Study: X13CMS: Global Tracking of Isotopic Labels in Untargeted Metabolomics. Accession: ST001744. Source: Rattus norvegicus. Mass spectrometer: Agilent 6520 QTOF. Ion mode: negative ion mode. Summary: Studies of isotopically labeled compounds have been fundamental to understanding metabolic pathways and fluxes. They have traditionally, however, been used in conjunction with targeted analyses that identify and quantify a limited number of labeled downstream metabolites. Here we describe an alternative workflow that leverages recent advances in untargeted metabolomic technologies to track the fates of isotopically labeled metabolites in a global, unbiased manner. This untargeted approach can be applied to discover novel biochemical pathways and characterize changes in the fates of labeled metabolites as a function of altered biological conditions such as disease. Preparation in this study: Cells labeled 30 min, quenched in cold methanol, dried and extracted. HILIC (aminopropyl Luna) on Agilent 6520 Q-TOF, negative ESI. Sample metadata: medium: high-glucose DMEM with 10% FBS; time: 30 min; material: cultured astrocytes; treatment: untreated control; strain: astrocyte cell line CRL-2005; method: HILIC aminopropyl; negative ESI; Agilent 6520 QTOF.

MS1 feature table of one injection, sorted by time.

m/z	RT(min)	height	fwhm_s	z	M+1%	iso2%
340.933	16.87	3.8e3	5	-	-	-
1213.990	16.87	3.4e3	100	-	-	-
1272.971	16.87	2.6e3	30	-	-	-
940.504	16.87	2.3e3	13	-	-	-
940.044	16.89	4.6e3	91	-	-	-
752.010	16.89	4.0e3	49	-	-	-
202.048	16.89	3.6e3	41	-	-	-
1295.988	16.89	3.3e3	109	-	-	-
1336.464	16.89	2.8e3	64	-	-	-
1446.972	16.89	2.5e3	29	-	-	-
1308.991	16.89	2.5e3	10	-	-	-
755.077	16.89	2.3e3	13	-	-	-
263.068	16.90	4.8e3	87	-	-	-
815.501	16.90	3.8e3	144	2	71	-
1090.482	16.90	3.7e3	155	2	94	-
774.508	16.90	3.3e3	84	-	-	-
1363.971	16.90	2.7e3	10	-	-	-
1449.972	16.90	2.6e3	9	-	-	-
284.050	16.92	8.7e3	92	-	-	-
836.082	16.92	7.7e3	96	-	-	-
670.010	16.92	4.0e3	50	-	-	-
777.061	16.92	3.8e3	87	-	-	-
1008.985	16.92	3.3e3	72	-	-	-
1284.985	16.92	3.0e3	83	-	-	-
673.078	16.92	2.7e3	36	-	-	-
1243.979	16.92	2.7e3	63	-	-	-
506.007	16.92	2.6e3	18	-	-	-
1464.974	16.92	2.3e3	8	-	-	-
1049.483	16.93	3.8e3	146	-	-	-
801.989	16.93	3.7e3	63	-	-	-
1131.487	16.93	3.3e3	144	-	-	-
939.510	16.93	2.7e3	44	-	-	-
1394.972	16.93	2.7e3	11	-	-	-
1173.491	16.93	2.3e3	10	-	-	-
916.005	16.95	3.2e3	46	-	-	-
588.009	16.95	3.2e3	35	-	-	-
591.041	16.95	3.0e3	48	-	-	-
1218.982	16.95	2.6e3	18	-	-	-
1411.994	16.95	2.4e3	8	-	-	-
808.989	16.97	3.2e3	11	-	-	-
1225.987	16.97	3.1e3	17	-	-	-
839.006	16.97	3.0e3	27	-	-	-
1476.936	16.97	2.7e3	62	-	-	-
1300.976	16.97	2.6e3	12	-	-	-
1214.985	16.97	2.6e3	9	-	-	-
1201.479	16.97	2.4e3	8	-	-	-
1049.973	16.98	4.0e3	79	-	-	-
898.003	16.98	3.4e3	66	-	-	-
1079.983	16.98	2.7e3	19	-	-	-
1201.465	16.98	2.7e3	26	-	-	-
1231.981	16.98	2.6e3	8	-	-	-
1351.964	16.98	2.5e3	8	-	-	-
1330.988	16.98	2.4e3	5	-	-	-
1136.986	16.98	2.4e3	7	-	-	-
1008.482	17.00	3.7e3	156	1	71	-
1339.972	17.00	2.4e3	7	-	-	-
1061.991	17.01	3.0e3	20	-	-	-
1488.972	17.01	2.8e3	48	-	-	-
1277.521	17.01	2.7e3	12	1	89	-
1324.455	17.01	2.4e3	11	-	-	-
744.029	17.03	5.2e3	8	-	-	-
1329.982	17.03	2.8e3	23	-	-	-
1257.967	17.03	2.8e3	32	-	-	-
1325.964	17.03	2.5e3	22	-	-	-
1382.966	17.03	2.4e3	6	-	-	-
968.495	17.04	2.6e3	17	-	-	-
699.025	17.04	2.6e3	34	-	-	-
1436.959	17.04	2.3e3	9	-	-	-
1170.973	17.06	3.8e3	152	-	-	-
1254.969	17.06	3.3e3	32	-	-	-
774.499	17.06	3.0e3	10	-	-	-
998.000	17.06	2.9e3	23	-	-	-
1202.979	17.06	2.9e3	23	-	-	-
1378.970	17.06	2.5e3	8	-	-	-
337.233	17.06	2.5e3	15	-	-	-
1500.967	17.06	2.4e3	15	-	-	-
1022.496	17.06	2.3e3	21	-	-	-
785.993	17.07	3.5e3	48	-	-	-
777.052	17.07	2.9e3	7	-	-	-
1283.460	17.07	2.7e3	19	-	-	-
815.988	17.07	2.3e3	11	-	-	-
895.988	17.09	8.7e3	153	-	-	-
1026.008	17.09	3.3e3	44	-	-	-
1406.963	17.09	3.1e3	146	-	-	-
702.992	17.09	2.8e3	15	-	-	-
341.120	17.09	2.5e3	14	-	-	-
1306.484	17.09	2.4e3	20	-	-	-
1510.968	17.09	2.4e3	18	-	-	-
1245.976	17.09	2.3e3	11	-	-	-
125.011	17.11	3.1e3	35	-	-	-
1499.965	17.11	2.6e3	38	-	-	-
1365.959	17.11	2.5e3	21	-	-	-
1296.964	17.11	2.4e3	7	-	-	-
1054.973	17.11	2.3e3	10	-	-	-
1367.971	17.11	2.3e3	8	-	-	-
616.021	17.12	1.2e4	68	-	-	-
1172.981	17.12	3.3e3	147	-	-	-
401.144	17.12	2.9e3	26	-	-	-
1435.943	17.12	2.5e3	38	-	-	-
897.975	17.14	3.0e3	52	-	-	-
1136.976	17.14	2.5e3	7	-	-	-
1143.496	17.15	3.3e3	41	-	-	-
1084.999	17.15	2.7e3	19	-	-	-
126.004	17.17	3.8e3	47	-	-	-
1334.966	17.17	3.4e3	43	-	-	-
1225.493	17.17	2.7e3	14	-	-	-
808.970	17.17	2.6e3	8	-	-	-
1277.508	17.17	2.5e3	7	-	-	-
1248.516	17.17	2.5e3	7	-	-	-
617.024	17.17	2.4e3	19	-	-	-
1231.974	17.17	2.4e3	8	-	-	-
1149.986	17.17	2.3e3	14	-	-	-
695.049	17.18	2.8e3	5	-	-	-
1394.955	17.18	2.7e3	22	-	-	-
745.009	17.18	2.6e3	20	-	-	-
1171.475	17.18	2.6e3	20	-	-	-
1389.970	17.18	2.5e3	12	-	-	-
1433.955	17.18	2.4e3	5	-	-	-
937.992	17.20	9.9e3	169	1	83	-
896.491	17.20	4.4e3	157	-	-	-
1230.950	17.20	4.0e3	65	-	-	-
963.006	17.20	3.1e3	17	-	-	-
1416.962	17.20	2.9e3	50	-	-	-
1300.955	17.20	2.6e3	13	-	-	-
698.022	17.22	1.1e4	74	-	-	-
780.023	17.22	1.0e4	132	-	-	-
813.986	17.22	7.5e3	162	-	-	-
926.478	17.22	3.3e3	125	-	-	-
1143.984	17.22	2.8e3	23	-	-	-
662.042	17.22	2.7e3	8	-	-	-
1242.461	17.22	2.7e3	33	-	-	-
972.971	17.22	2.5e3	13	-	-	-
400.143	17.23	1.2e4	81	-	-	-
944.017	17.23	4.1e3	117	-	-	-
838.995	17.23	3.0e3	23	-	-	-
1487.957	17.23	2.8e3	63	-	-	-
833.984	17.23	2.7e3	10	-	-	-
1298.951	17.23	2.4e3	29	-	-	-
1189.966	17.23	2.4e3	23	-	-	-
1216.950	17.23	2.4e3	17	-	-	-
1249.966	17.23	2.3e3	7	-	-	-
370.014	17.25	1.0e4	59	-	-	-
263.063	17.25	3.2e3	8	-	-	-
726.949	17.25	2.6e3	6	-	-	-
452.017	17.26	1.1e4	60	-	-	-
534.019	17.26	1.1e4	59	-	-	-
862.021	17.26	6.2e3	129	-	-	-
814.487	17.26	3.7e3	164	-	-	-
1212.475	17.26	2.7e3	12	-	-	-
1351.952	17.26	2.5e3	15	-	-	-
1452.961	17.26	2.4e3	12	-	-	-
288.012	17.28	6.9e3	55	-	-	-
896.987	17.28	6.5e3	160	-	-	-
885.988	17.28	3.7e3	68	-	-	-
858.029	17.28	3.2e3	7	-	-	-
1107.981	17.28	2.8e3	18	-	-	-
1294.473	17.28	2.8e3	18	2	154	-
1446.950	17.28	2.7e3	21	-	-	-
1130.474	17.28	2.7e3	64	-	-	-
1054.956	17.28	2.6e3	6	-	-	-
1248.968	17.28	2.5e3	8	-	-	-
1021.996	17.28	2.4e3	22	-	-	-
1202.965	17.28	2.4e3	15	-	-	-
1282.959	17.29	3.7e3	158	-	-	-
1300.938	17.29	3.0e3	6	-	-	-
781.024	17.29	3.0e3	35	-	-	-
1295.960	17.29	2.8e3	21	-	-	-
1160.462	17.29	2.7e3	28	-	-	-
969.483	17.29	2.3e3	12	-	-	-
1047.980	17.31	4.7e3	153	-	-	-
1207.005	17.31	4.5e3	13	-	-	-
855.488	17.31	4.3e3	159	-	-	-
1266.472	17.31	2.5e3	8	-	-	-
1527.937	17.31	2.4e3	7	-	-	-
79.958	17.32	5.8e3	53	-	-	-
1252.976	17.32	4.0e3	133	-	-	-
797.498	17.32	3.3e3	12	-	-	-
939.996	17.32	2.8e3	37	-	-	-
744.996	17.32	2.7e3	26	-	-	-
1422.938	17.32	2.4e3	8	-	-	-
482.146	17.34	1.1e4	75	-	-	-
755.997	17.34	6.2e3	136	-	-	-
920.999	17.34	3.1e3	15	-	-	-
1025.986	17.34	2.9e3	11	-	-	-
1359.962	17.34	2.8e3	12	-	-	-
756.989	17.34	2.5e3	24	-	-	-
1225.970	17.34	2.5e3	16	-	-	-
1440.946	17.34	2.3e3	15	-	-	-
849.997	17.34	2.3e3	7	-	-	-
1105.958	17.34	2.3e3	14	-	-	-
916.957	17.34	2.3e3	7	-	-	-
181.965	17.36	4.6e3	42	-	-	-
1324.967	17.36	3.9e3	129	-	-	-
858.013	17.36	3.1e3	9	-	-	-
1188.943	17.36	2.8e3	21	-	-	-
509.987	17.36	2.8e3	28	-	-	-
972.950	17.36	2.6e3	8	-	-	-
1171.479	17.36	2.5e3	17	-	-	-
915.977	17.36	2.4e3	15	-	-	-
1089.973	17.37	5.1e3	159	-	-	-
591.983	17.37	3.1e3	39	-	-	-
1283.961	17.37	3.0e3	55	1	93	-
1131.964	17.37	2.9e3	31	-	-	-
1078.466	17.37	2.9e3	33	-	-	-
1446.936	17.37	2.7e3	15	1	96	-
1289.971	17.37	2.6e3	9	-	-	-
996.464	17.37	2.6e3	15	-	-	-
1154.986	17.37	2.5e3	14	-	-	-
673.982	17.39	4.7e3	61	-	-	-
1276.965	17.39	3.4e3	16	-	-	-
1388.952	17.39	2.6e3	21	-	-	-
1284.939	17.39	2.6e3	29	-	-	-
1313.953	17.39	2.4e3	15	-	-	-
814.985	17.40	5.8e3	152	-	-	-
774.487	17.40	2.9e3	28	-	-	-
1363.944	17.40	2.9e3	42	1	119	-
962.995	17.40	2.9e3	11	-	-	-
833.970	17.40	2.5e3	8	-	-	-
855.992	17.42	1.1e4	176	-	-	-
1006.972	17.42	5.0e3	161	2	63	-
731.981	17.42	4.6e3	166	-	-	-
1117.943	17.42	3.3e3	56	-	-	-
1382.930	17.42	3.0e3	12	-	-	-
1054.940	17.42	2.9e3	6	-	-	-
1225.488	17.42	2.6e3	12	-	-	-
427.988	17.42	2.3e3	7	-	-	-
1259.937	17.42	2.3e3	10	-	-	-
1458.941	17.42	2.3e3	5	-	-	-
1048.971	17.43	5.5e3	164	-	-	-
1323.959	17.43	3.9e3	148	-	-	-
1404.947	17.43	2.9e3	30	-	-	-
1445.934	17.43	2.6e3	25	-	-	-
337.233	17.43	2.4e3	23	-	-	-
1206.986	17.45	4.1e3	8	-	-	-
591.020	17.45	3.1e3	83	-	-	-
966.472	17.45	3.0e3	73	-	-	-
1242.441	17.45	2.9e3	18	-	-	-
1295.462	17.45	2.7e3	10	-	-	-
1136.938	17.45	2.7e3	13	-	-	-
1236.964	17.45	2.6e3	11	-	-	-
1324.437	17.45	2.5e3	9	-	-	-
762.967	17.45	2.5e3	16	-	-	-
1265.506	17.45	2.4e3	12	-	-	-
966.968	17.47	5.9e3	124	-	-	-
1088.975	17.47	4.2e3	143	-	-	-
1247.957	17.47	2.6e3	8	-	-	-
890.999	17.47	2.5e3	8	-	-	-
1296.945	17.47	2.5e3	11	-	-	-
1351.938	17.47	2.5e3	8	-	-	-
1428.951	17.47	2.3e3	9	-	-	-
1289.951	17.47	2.3e3	8	-	-	-
1393.938	17.48	3.1e3	39	1	93	-
1365.932	17.48	2.9e3	32	-	-	-
1452.935	17.48	2.3e3	9	-	-	-
1212.474	17.48	2.3e3	8	2	180	-
883.967	17.50	6.1e3	79	-	-	-
694.017	17.50	4.6e3	4	-	-	-
1189.930	17.50	3.0e3	46	-	-	-
901.931	17.50	2.7e3	7	-	-	-
1283.449	17.50	2.7e3	30	-	-	-
1241.953	17.51	4.9e3	117	-	-	-
612.054	17.51	3.3e3	14	-	-	-
1334.941	17.51	2.8e3	13	-	-	-
1486.931	17.51	2.4e3	13	-	-	-
1076.953	17.53	7.4e3	112	-	-	-
1130.974	17.53	4.3e3	153	-	-	-
890.908	17.53	4.3e3	8	-	-	-
1171.955	17.53	4.0e3	27	-	-	-
967.981	17.53	3.8e3	90	-	-	-
885.477	17.53	3.5e3	108	-	-	-
1346.962	17.53	3.5e3	20	-	-	-
857.989	17.53	3.3e3	52	-	-	-
1353.935	17.53	2.8e3	50	-	-	-
1269.936	17.53	2.8e3	26	-	-	-
529.986	17.54	4.3e3	20	-	-	-
885.966	17.54	3.9e3	48	-	-	-
1405.957	17.54	3.6e3	137	-	-	-
1201.949	17.54	3.1e3	62	-	-	-
943.965	17.54	3.0e3	5	-	-	-
842.965	17.56	5.9e3	98	-	-	-
1007.969	17.56	5.8e3	141	1	65	-
924.969	17.56	5.4e3	123	-	-	-
926.970	17.56	3.8e3	129	-	-	-
1433.935	17.56	2.3e3	21	1	123	-
1199.941	17.57	3.3e3	41	-	-	-
938.479	17.57	3.0e3	31	-	-	-
1254.941	17.57	2.9e3	18	-	-	-
1254.469	17.57	2.8e3	18	-	-	-
1487.928	17.57	2.6e3	22	-	-	-
1440.907	17.57	2.5e3	10	-	-	-
1295.481	17.57	2.4e3	6	-	-	-
856.991	17.59	1.2e4	181	-	-	-
1159.947	17.59	5.2e3	82	-	-	-
1030.982	17.59	4.2e3	12	-	-	-
949.987	17.59	3.7e3	22	-	-	-
1025.945	17.59	3.3e3	13	-	-	-
1235.972	17.59	2.8e3	10	-	-	-
1044.970	17.59	2.7e3	56	-	-	-
1153.978	17.59	2.6e3	8	-	-	-
1119.456	17.59	2.5e3	52	-	-	-
1202.941	17.59	2.4e3	9	-	-	-
1094.921	17.59	2.4e3	9	-	-	-
884.965	17.61	6.4e3	98	-	-	-
1035.946	17.61	3.7e3	56	-	-	-
1048.471	17.61	3.1e3	74	-	-	-
941.945	17.61	2.7e3	14	-	-	-
1137.914	17.61	2.4e3	6	-	-	-
1310.934	17.61	2.3e3	37	-	-	-
1383.912	17.61	2.3e3	14	-	-	-
965.978	17.62	5.4e3	159	-	-	-
1124.993	17.62	4.5e3	11	-	-	-
844.966	17.62	3.8e3	82	-	-	-
1107.946	17.62	2.9e3	20	-	-	-
1283.934	17.62	2.9e3	25	-	-	-
483.149	17.62	2.9e3	21	-	-	-
1342.907	17.62	2.7e3	20	-	-	-
1195.957	17.62	2.7e3	8	-	-	-
995.451	17.62	2.5e3	35	-	-	-
1146.924	17.62	2.5e3	22	-	-	-
1230.417	17.62	2.4e3	20	-	-	-
1254.454	17.62	2.4e3	8	-	-	-
802.961	17.64	5.8e3	80	1	54	-
1240.952	17.64	4.4e3	72	-	-	-
884.469	17.64	3.6e3	79	-	-	-
1206.961	17.64	3.5e3	16	-	-	-
1288.928	17.64	3.5e3	20	1	69	-
1311.934	17.64	3.3e3	60	1	102	-
1271.923	17.64	3.3e3	39	1	80	-
1031.981	17.64	3.0e3	14	-	-	-
1213.949	17.64	2.8e3	20	-	-	-
1298.913	17.64	2.7e3	27	1	115	-
1423.915	17.64	2.5e3	25	1	91	-
1260.914	17.64	2.5e3	35	-	-	-
1125.976	17.64	2.4e3	8	-	-	-
925.967	17.65	6.2e3	123	-	-	-
761.960	17.65	5.2e3	68	-	-	-
1036.945	17.65	5.2e3	80	-	-	-
760.961	17.65	4.9e3	69	-	-	-
784.983	17.65	4.6e3	14	-	-	-
1200.950	17.65	3.9e3	114	-	-	-
967.480	17.65	3.7e3	130	-	-	-
1322.967	17.65	3.4e3	156	-	-	-
1382.905	17.65	3.2e3	45	-	-	-
925.470	17.65	3.1e3	82	-	-	-
1276.933	17.65	2.9e3	6	-	-	-
669.964	17.65	2.7e3	17	-	-	-
1488.935	17.65	2.5e3	38	-	-	-
871.944	17.67	4.6e3	74	-	-	-
1242.959	17.67	4.6e3	165	-	-	-
1106.925	17.67	3.7e3	62	-	-	-
719.959	17.67	3.3e3	54	-	-	-
1295.950	17.67	2.9e3	13	-	-	-
1354.913	17.67	2.7e3	22	-	-	-
1055.916	17.67	2.6e3	18	-	-	-
1201.453	17.67	2.6e3	17	-	-	-
1463.903	17.67	2.6e3	30	-	-	-
1148.434	17.67	2.4e3	8	-	-	-
1154.972	17.67	2.4e3	4	-	-	-
1404.925	17.67	2.4e3	10	-	-	-
1207.939	17.67	2.3e3	12	-	-	-
801.964	17.68	5.3e3	79	-	-	-
1324.931	17.68	3.3e3	19	-	-	-
1160.446	17.68	2.7e3	33	2	170	-
1441.899	17.68	2.3e3	13	-	-	-
340.123	17.70	1.1e4	70	-	-	-
995.949	17.70	6.6e3	78	-	-	-
843.963	17.70	6.3e3	84	-	-	-
1078.947	17.70	6.1e3	95	1	42	-
1158.958	17.70	5.2e3	139	-	-	-
1300.905	17.70	4.0e3	56	-	-	-
962.977	17.70	3.1e3	15	-	-	-
1257.914	17.70	2.5e3	14	-	-	-
900.939	17.70	2.4e3	12	-	-	-
1118.947	17.72	4.7e3	87	-	-	-
1188.924	17.72	3.7e3	44	-	-	-
779.987	17.72	3.7e3	5	-	-	-
1078.449	17.72	2.9e3	36	-	-	-
1371.914	17.72	2.5e3	9	-	-	-
1306.937	17.72	2.5e3	10	-	-	-
774.475	17.72	2.3e3	18	-	-	-
872.943	17.73	5.8e3	75	-	-	-
954.944	17.73	5.5e3	76	-	-	-
1024.925	17.73	4.2e3	68	1	87	-
1147.925	17.73	3.4e3	73	-	-	-
732.971	17.73	3.3e3	84	-	-	-
1352.912	17.73	2.8e3	12	-	-	-
762.955	17.73	2.7e3	27	-	-	-
1247.913	17.73	2.7e3	7	-	-	-
1358.908	17.73	2.5e3	14	-	-	-
1475.900	17.73	2.4e3	13	-	-	-
1113.962	17.73	2.4e3	5	-	-	-
1417.904	17.73	2.3e3	9	-	-	-
1065.925	17.75	4.0e3	64	-	-	-
844.473	17.75	3.3e3	100	-	-	-
1259.905	17.75	3.3e3	44	-	-	-
1258.922	17.75	3.1e3	32	-	-	-
802.466	17.75	2.8e3	57	-	-	-
1340.894	17.75	2.7e3	10	-	-	-
1422.906	17.75	2.7e3	43	-	-	-
994.950	17.76	9.3e3	96	-	-	-
